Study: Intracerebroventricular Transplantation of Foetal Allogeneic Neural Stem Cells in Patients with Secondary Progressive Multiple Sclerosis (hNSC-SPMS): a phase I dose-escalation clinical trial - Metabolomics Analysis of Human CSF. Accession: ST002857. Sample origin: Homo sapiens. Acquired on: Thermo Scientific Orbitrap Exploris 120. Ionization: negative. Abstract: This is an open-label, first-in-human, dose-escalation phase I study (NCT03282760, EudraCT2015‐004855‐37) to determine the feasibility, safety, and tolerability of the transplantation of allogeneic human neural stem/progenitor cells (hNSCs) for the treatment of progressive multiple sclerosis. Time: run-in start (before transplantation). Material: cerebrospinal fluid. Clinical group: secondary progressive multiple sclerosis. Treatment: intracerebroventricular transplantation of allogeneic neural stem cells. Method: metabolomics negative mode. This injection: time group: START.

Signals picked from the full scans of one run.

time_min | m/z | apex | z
2.23 | 441.263 | 1.5e5 | -
2.23 | 160.038 | 1.2e5 | -
2.23 | 134.047 | 7.0e4 | -
2.24 | 226.987 | 1.3e6 | -
2.24 | 389.077 | 1.0e6 | -
2.24 | 183.139 | 6.7e5 | -
2.24 | 803.106 | 5.7e5 | 1
2.24 | 435.082 | 5.0e5 | -
2.24 | 329.288 | 3.1e5 | -
2.24 | 479.118 | 2.4e5 | -
2.24 | 68.996 | 2.1e5 | -
2.24 | 535.403 | 2.0e5 | -
2.24 | 932.130 | 1.3e5 | -
2.24 | 353.206 | 6.6e4 | -
2.24 | 243.197 | 5.6e5 | -
2.24 | 451.023 | 4.8e5 | -
2.24 | 248.080 | 1.6e5 | -
2.25 | 317.055 | 1.1e6 | -
2.25 | 123.902 | 7.5e5 | -
2.25 | 225.062 | 6.5e5 | -
2.25 | 134.866 | 5.7e5 | -
2.25 | 381.241 | 3.0e5 | -
2.25 | 953.122 | 2.9e5 | -
2.25 | 647.128 | 2.8e5 | -
2.25 | 125.900 | 2.8e5 | -
2.25 | 174.887 | 2.3e5 | -
2.26 | 134.865 | 1.0e6 | -
2.26 | 301.041 | 7.9e5 | -
2.26 | 512.039 | 4.3e5 | -
2.26 | 520.394 | 3.8e5 | -
2.26 | 420.153 | 3.6e5 | -
2.26 | 575.070 | 3.6e5 | 1
2.26 | 65.015 | 3.4e5 | -
2.26 | 116.972 | 3.3e5 | -
2.26 | 161.914 | 3.1e5 | -
2.26 | 275.036 | 3.0e5 | -
2.26 | 147.959 | 2.1e5 | -
2.26 | 445.239 | 1.3e6 | -
2.26 | 485.020 | 1.2e6 | -
2.26 | 528.070 | 8.6e5 | -
2.26 | 379.216 | 7.2e5 | -
2.26 | 265.148 | 6.2e5 | -
2.26 | 302.985 | 5.8e5 | -
2.26 | 136.863 | 5.3e5 | -
2.26 | 409.136 | 4.4e5 | -
2.26 | 101.024 | 2.6e5 | -
2.26 | 115.040 | 2.2e5 | -
2.26 | 474.388 | 2.0e5 | -
2.26 | 275.055 | 1.9e5 | -
2.26 | 160.935 | 1.8e5 | -
2.27 | 895.155 | 7.0e5 | -
2.27 | 929.133 | 5.2e5 | 1
2.27 | 126.905 | 3.9e5 | -
2.27 | 403.270 | 3.9e5 | -
2.27 | 103.040 | 3.3e5 | -
2.27 | 256.236 | 2.4e5 | -
2.27 | 645.130 | 2.2e5 | -
2.27 | 135.971 | 2.0e5 | -
2.27 | 306.197 | 4.9e5 | -
2.27 | 405.304 | 1.9e5 | -
2.28 | 201.906 | 2.5e5 | -
2.28 | 581.104 | 1.2e6 | -
2.28 | 388.155 | 1.0e6 | -
2.28 | 471.080 | 9.9e5 | -
2.28 | 507.012 | 8.8e5 | -
2.28 | 743.139 | 8.5e5 | 1
2.28 | 453.092 | 8.0e5 | -
2.28 | 509.010 | 5.5e5 | 1
2.28 | 587.220 | 4.2e5 | -
2.28 | 525.201 | 4.0e5 | 1
2.28 | 531.101 | 3.6e5 | -
2.28 | 689.289 | 3.3e5 | -
2.28 | 391.289 | 2.0e5 | -
2.28 | 146.966 | 1.3e5 | -
2.28 | 271.228 | 8.1e5 | 1
2.28 | 505.051 | 5.8e5 | 1
2.28 | 392.317 | 2.4e5 | -
2.28 | 284.268 | 1.5e5 | -
2.29 | 595.102 | 6.4e5 | 1
2.29 | 523.062 | 6.0e5 | -
2.29 | 282.995 | 5.9e5 | -
2.29 | 419.051 | 4.7e5 | -
2.29 | 242.039 | 4.6e5 | -
2.29 | 248.080 | 4.3e5 | -
2.29 | 311.063 | 2.6e5 | -
2.29 | 408.268 | 2.6e5 | -
2.29 | 261.985 | 1.5e5 | -
2.29 | 445.085 | 1.4e6 | 1
2.29 | 463.095 | 8.6e5 | -
2.29 | 301.006 | 6.9e5 | -
2.29 | 357.014 | 6.0e5 | -
2.29 | 526.091 | 5.2e5 | 1
2.29 | 376.074 | 5.1e5 | -
2.29 | 243.036 | 4.2e5 | -
2.29 | 167.020 | 3.7e5 | -
2.29 | 393.105 | 2.9e5 | -
2.29 | 367.125 | 2.4e5 | -
2.29 | 283.049 | 2.3e5 | -
2.29 | 285.065 | 1.8e5 | -
2.30 | 317.072 | 1.1e6 | -
2.30 | 356.084 | 5.9e5 | -
2.30 | 80.917 | 5.8e5 | -
2.30 | 619.283 | 5.6e5 | -
2.30 | 125.900 | 3.1e5 | -
2.30 | 540.093 | 2.3e5 | -
2.30 | 745.118 | 1.9e5 | -
2.30 | 379.216 | 1.5e5 | -
2.30 | 957.152 | 1.2e5 | -
2.30 | 367.213 | 1.1e6 | -
2.30 | 136.863 | 5.4e5 | -
2.30 | 512.039 | 3.7e5 | -
2.30 | 405.286 | 1.7e5 | -
2.30 | 127.897 | 1.6e5 | -
2.30 | 256.236 | 1.4e5 | -
2.30 | 427.182 | 1.4e5 | -
2.30 | 158.871 | 1.0e5 | -
2.31 | 595.120 | 8.7e5 | 1
2.31 | 662.056 | 7.8e5 | 1
2.31 | 613.076 | 1.5e5 | -
2.31 | 420.153 | 1.5e5 | -
2.31 | 535.402 | 1.3e5 | -
2.31 | 781.095 | 1.2e5 | -
2.31 | 277.184 | 1.1e5 | -
2.31 | 242.060 | 9.1e4 | -
2.31 | 729.142 | 9.1e5 | 1
2.31 | 463.059 | 7.8e5 | 1
2.31 | 593.122 | 4.5e5 | 1
2.31 | 732.116 | 2.0e5 | -
2.31 | 391.019 | 1.9e5 | -
2.31 | 655.068 | 1.6e5 | -
2.31 | 352.206 | 1.5e5 | -
2.31 | 933.129 | 1.4e5 | -
2.31 | 947.181 | 1.2e5 | -
2.32 | 269.212 | 4.7e5 | 1
2.32 | 944.185 | 3.0e5 | -
2.32 | 169.834 | 1.6e5 | -
2.32 | 180.034 | 1.6e5 | -
2.32 | 715.126 | 1.4e5 | -
2.32 | 579.070 | 1.1e5 | -
2.32 | 479.118 | 9.6e4 | -
2.32 | 527.450 | 9.1e4 | -
2.32 | 243.053 | 7.1e4 | -
2.32 | 179.035 | 6.1e4 | -
2.32 | 705.097 | 3.9e5 | 1
2.32 | 197.155 | 2.7e5 | -
2.32 | 539.326 | 9.0e4 | -
2.32 | 277.051 | 7.8e4 | -
2.32 | 653.459 | 6.9e4 | -
2.32 | 445.085 | 8.6e5 | -
2.32 | 501.069 | 7.7e5 | -
2.32 | 366.269 | 7.2e5 | -
2.32 | 526.091 | 5.8e5 | -
2.32 | 669.121 | 4.3e5 | 1
2.32 | 447.081 | 2.0e5 | -
2.32 | 358.993 | 1.4e5 | -
2.32 | 672.118 | 1.2e5 | -
2.32 | 520.394 | 1.2e5 | -
2.32 | 535.413 | 1.1e5 | -
2.32 | 528.087 | 7.6e4 | -
2.33 | 943.184 | 3.3e5 | -
2.33 | 945.183 | 3.2e5 | 1
2.33 | 333.138 | 2.9e5 | -
2.33 | 221.155 | 2.3e5 | -
2.33 | 653.048 | 1.8e5 | -
2.33 | 281.249 | 9.5e4 | -
2.33 | 970.204 | 9.1e4 | -
2.33 | 655.045 | 9.0e4 | -
2.33 | 126.905 | 5.5e5 | -
2.33 | 515.450 | 4.4e5 | -
2.33 | 525.041 | 1.3e5 | -
2.33 | 461.144 | 8.6e4 | -
2.33 | 80.002 | 8.1e4 | -
2.33 | 221.801 | 7.2e4 | -
2.33 | 474.387 | 7.1e4 | -
2.34 | 446.242 | 2.4e5 | -
2.34 | 342.173 | 1.4e5 | -
2.34 | 393.296 | 1.1e5 | -
2.34 | 277.033 | 1.0e5 | -
2.34 | 387.293 | 7.5e4 | -
2.34 | 503.163 | 7.0e4 | -
2.34 | 509.065 | 1.2e6 | -
2.34 | 333.228 | 1.1e6 | -
2.34 | 136.863 | 4.7e5 | -
2.34 | 512.039 | 3.2e5 | -
2.34 | 659.027 | 1.6e5 | 1
2.34 | 355.249 | 1.6e5 | -
2.34 | 392.317 | 1.5e5 | -
2.34 | 805.104 | 1.4e5 | 1
2.34 | 353.200 | 1.2e5 | -
2.34 | 391.125 | 1.0e5 | -
2.34 | 450.297 | 9.6e4 | -
2.34 | 118.970 | 8.7e4 | -
2.34 | 119.035 | 8.3e4 | -
2.34 | 135.895 | 7.1e4 | -
2.35 | 376.041 | 1.1e6 | 1
2.35 | 436.041 | 7.7e5 | -
2.35 | 413.015 | 7.7e5 | -
2.35 | 507.031 | 7.2e5 | -
2.35 | 377.039 | 5.2e5 | -
2.35 | 357.013 | 4.2e5 | 1
2.35 | 166.994 | 3.2e5 | -
2.35 | 282.995 | 2.2e5 | -
2.35 | 438.038 | 1.8e5 | -
2.35 | 142.020 | 1.8e5 | -
2.35 | 241.072 | 1.5e5 | -
2.35 | 497.093 | 1.5e5 | -
2.35 | 897.153 | 1.2e5 | -
2.35 | 956.151 | 1.2e5 | -
2.35 | 785.054 | 1.0e5 | -
2.35 | 381.260 | 7.9e4 | -
2.35 | 126.936 | 7.9e4 | -
2.35 | 803.160 | 1.9e5 | -
2.35 | 589.336 | 1.9e5 | -
2.35 | 165.019 | 1.6e5 | -
2.35 | 237.044 | 1.3e5 | -
2.35 | 118.016 | 1.2e5 | -
2.35 | 241.217 | 1.2e5 | -
2.35 | 372.294 | 9.1e4 | -
2.35 | 298.051 | 8.5e4 | -
2.35 | 455.268 | 6.9e4 | -
2.36 | 389.040 | 5.7e5 | -
2.36 | 515.067 | 3.9e5 | -
2.36 | 68.996 | 3.3e5 | -
2.36 | 517.064 | 2.0e5 | -
2.36 | 99.926 | 1.2e5 | -
2.36 | 881.084 | 9.1e4 | -
2.36 | 795.166 | 6.2e4 | -
2.36 | 515.450 | 8.2e5 | 1
2.36 | 343.171 | 7.8e5 | -
2.36 | 439.069 | 4.2e5 | 1
2.36 | 593.428 | 2.7e5 | -
2.36 | 491.359 | 2.1e5 | -
2.36 | 94.981 | 2.0e5 | -
2.36 | 267.158 | 2.0e5 | -
2.36 | 327.094 | 1.9e5 | -
2.36 | 317.001 | 8.2e4 | -
2.36 | 823.115 | 7.8e4 | -
2.36 | 464.113 | 7.3e4 | -
2.37 | 559.039 | 5.9e5 | 1
2.37 | 806.135 | 4.9e5 | 1
2.37 | 586.058 | 2.9e5 | -
2.37 | 804.161 | 1.6e5 | 1
2.37 | 129.056 | 1.5e5 | -
2.37 | 401.141 | 1.4e5 | -
2.37 | 821.117 | 1.3e5 | -
2.37 | 168.989 | 9.8e4 | -
2.37 | 138.860 | 9.5e4 | -
2.37 | 669.298 | 8.5e4 | -
2.37 | 417.286 | 6.9e4 | -
2.37 | 445.112 | 2.3e5 | -
2.37 | 199.170 | 1.4e5 | -
2.37 | 118.918 | 1.2e5 | -
2.37 | 285.244 | 8.7e4 | -
2.37 | 635.037 | 1.1e6 | 1
2.37 | 599.060 | 1.1e6 | 1
2.37 | 662.056 | 4.7e5 | -
2.37 | 446.084 | 1.4e5 | -
2.37 | 882.083 | 1.0e5 | 1
2.37 | 579.125 | 8.6e4 | -
2.37 | 379.244 | 7.9e4 | -
2.38 | 519.104 | 8.1e5 | 1
2.38 | 419.302 | 3.3e5 | -
2.38 | 373.062 | 1.3e5 | -
2.38 | 595.102 | 5.8e5 | -
2.38 | 645.130 | 4.7e5 | 1
2.38 | 282.995 | 4.0e5 | -
2.38 | 441.263 | 3.6e5 | -
2.38 | 649.089 | 3.3e5 | -
2.38 | 236.096 | 2.5e5 | -
2.38 | 342.178 | 2.3e5 | -
2.38 | 248.582 | 1.7e5 | -
2.38 | 163.040 | 1.3e5 | -
2.39 | 407.265 | 1.3e6 | -
2.39 | 74.991 | 1.3e6 | -
2.39 | 211.046 | 1.2e6 | -
2.39 | 359.047 | 9.7e5 | -
2.39 | 247.044 | 9.4e5 | -
2.39 | 389.094 | 7.5e5 | -
2.39 | 297.153 | 5.3e5 | -
2.39 | 469.283 | 4.0e5 | -
2.39 | 150.989 | 3.6e5 | -
2.39 | 509.261 | 2.8e5 | -
2.39 | 669.175 | 2.7e5 | -
2.39 | 340.203 | 2.3e5 | -
2.39 | 227.005 | 2.1e5 | -
2.39 | 179.035 | 2.0e5 | -
2.39 | 119.947 | 1.9e5 | -
2.39 | 88.004 | 1.8e5 | -
2.39 | 507.086 | 1.7e5 | -
2.39 | 677.549 | 1.6e5 | -
2.39 | 311.169 | 1.2e6 | -
2.39 | 169.034 | 9.6e5 | -
2.39 | 300.026 | 8.6e5 | -
2.39 | 533.352 | 6.2e5 | 1
2.39 | 596.102 | 5.4e5 | 1
2.39 | 155.002 | 4.9e5 | -
2.39 | 167.020 | 4.5e5 | -
2.39 | 118.933 | 3.8e5 | -
2.39 | 87.009 | 3.4e5 | -
2.39 | 82.954 | 3.3e5 | -
2.39 | 611.383 | 3.3e5 | 1
2.39 | 581.049 | 3.2e5 | -
2.39 | 171.832 | 2.4e5 | -
2.39 | 672.149 | 2.1e5 | -
2.40 | 611.329 | 2.9e5 | -
2.40 | 293.179 | 2.0e5 | -
2.40 | 393.104 | 1.9e5 | -
2.40 | 143.991 | 1.6e5 | -
2.40 | 563.249 | 1.5e5 | -
2.40 | 677.449 | 1.4e5 | -
2.41 | 523.116 | 1.3e6 | -
2.41 | 445.085 | 9.1e5 | -
2.41 | 389.292 | 4.5e5 | -
2.41 | 228.966 | 9.9e5 | -
2.41 | 313.042 | 5.1e5 | -
2.41 | 136.863 | 4.0e5 | -
2.41 | 539.093 | 1.2e6 | 1
2.41 | 821.116 | 2.3e5 | -
2.41 | 147.959 | 1.6e5 | -
2.42 | 585.099 | 1.3e6 | 1
2.42 | 232.925 | 9.3e5 | -
2.42 | 453.037 | 8.9e5 | -
2.42 | 662.056 | 8.2e5 | 1
2.42 | 531.047 | 7.4e5 | 1
2.42 | 305.964 | 6.8e5 | -
2.42 | 92.022 | 6.0e5 | -
2.42 | 387.061 | 5.7e5 | -
2.42 | 466.089 | 5.4e5 | -
2.42 | 467.054 | 4.4e5 | -
2.42 | 495.049 | 4.0e5 | -
2.42 | 585.528 | 1.8e5 | -
2.42 | 653.087 | 1.6e5 | -
2.43 | 317.072 | 8.5e5 | -
2.43 | 583.029 | 3.4e5 | -
2.43 | 125.900 | 2.3e5 | -
2.43 | 269.212 | 2.0e5 | -
2.43 | 173.025 | 1.7e5 | -
2.43 | 409.263 | 1.3e5 | -
2.43 | 466.310 | 1.1e5 | -
2.43 | 126.965 | 8.3e5 | -
2.43 | 434.320 | 6.9e5 | -
2.43 | 505.052 | 5.9e5 | 1
2.43 | 781.095 | 3.4e5 | -
2.43 | 275.054 | 3.1e5 | -
2.43 | 243.053 | 2.9e5 | -
2.43 | 617.482 | 2.3e5 | -
2.43 | 112.999 | 2.2e5 | -
2.43 | 433.308 | 1.7e5 | -
2.43 | 786.054 | 1.6e5 | -
2.43 | 95.952 | 1.5e5 | -
2.43 | 179.056 | 1.2e5 | -
2.44 | 205.160 | 1.2e6 | -
2.44 | 92.022 | 1.1e6 | -
2.44 | 745.118 | 8.6e5 | 1
2.44 | 134.895 | 8.0e5 | -
2.44 | 300.026 | 6.9e5 | -
2.44 | 301.023 | 5.6e5 | -
2.44 | 93.001 | 4.1e5 | -
2.44 | 726.178 | 3.5e5 | 1
2.44 | 316.057 | 3.4e5 | -
2.44 | 574.091 | 3.2e5 | -
2.44 | 655.068 | 2.8e5 | -
2.44 | 782.096 | 2.7e5 | -
2.44 | 408.269 | 2.7e5 | -
2.44 | 135.971 | 2.3e5 | -
2.44 | 443.259 | 1.9e5 | -
2.44 | 389.101 | 1.9e5 | -
2.44 | 115.004 | 1.8e5 | -
2.44 | 779.517 | 1.6e5 | -
2.44 | 378.003 | 1.3e6 | -
2.44 | 74.991 | 9.9e5 | -
2.44 | 379.000 | 7.7e5 | -
2.44 | 657.029 | 5.9e5 | -
2.44 | 300.044 | 4.2e5 | -
2.44 | 701.594 | 3.8e5 | -
2.44 | 783.093 | 2.8e5 | 1
2.44 | 588.342 | 2.5e5 | -
2.44 | 860.090 | 2.2e5 | -
2.44 | 167.837 | 1.9e5 | -
2.44 | 321.063 | 1.8e5 | -
2.44 | 612.385 | 1.4e5 | -
2.44 | 779.571 | 1.1e5 | -
2.45 | 445.354 | 1.3e6 | 1
2.45 | 421.309 | 6.8e5 | -
2.45 | 732.067 | 6.5e5 | -
2.45 | 241.039 | 6.0e5 | -
2.45 | 611.329 | 2.6e5 | -
2.45 | 773.205 | 1.5e5 | -
2.45 | 434.011 | 1.1e5 | -
2.45 | 433.066 | 9.9e5 | -
2.45 | 573.091 | 8.6e5 | -
2.45 | 523.117 | 7.9e5 | -
2.45 | 228.966 | 5.0e5 | -
2.45 | 445.085 | 4.8e5 | 1
2.45 | 575.087 | 4.7e5 | 1
2.45 | 303.003 | 3.8e5 | -
2.45 | 483.040 | 3.3e5 | -
2.45 | 597.081 | 3.2e5 | -
2.45 | 509.101 | 2.8e5 | -
2.45 | 583.083 | 2.8e5 | -
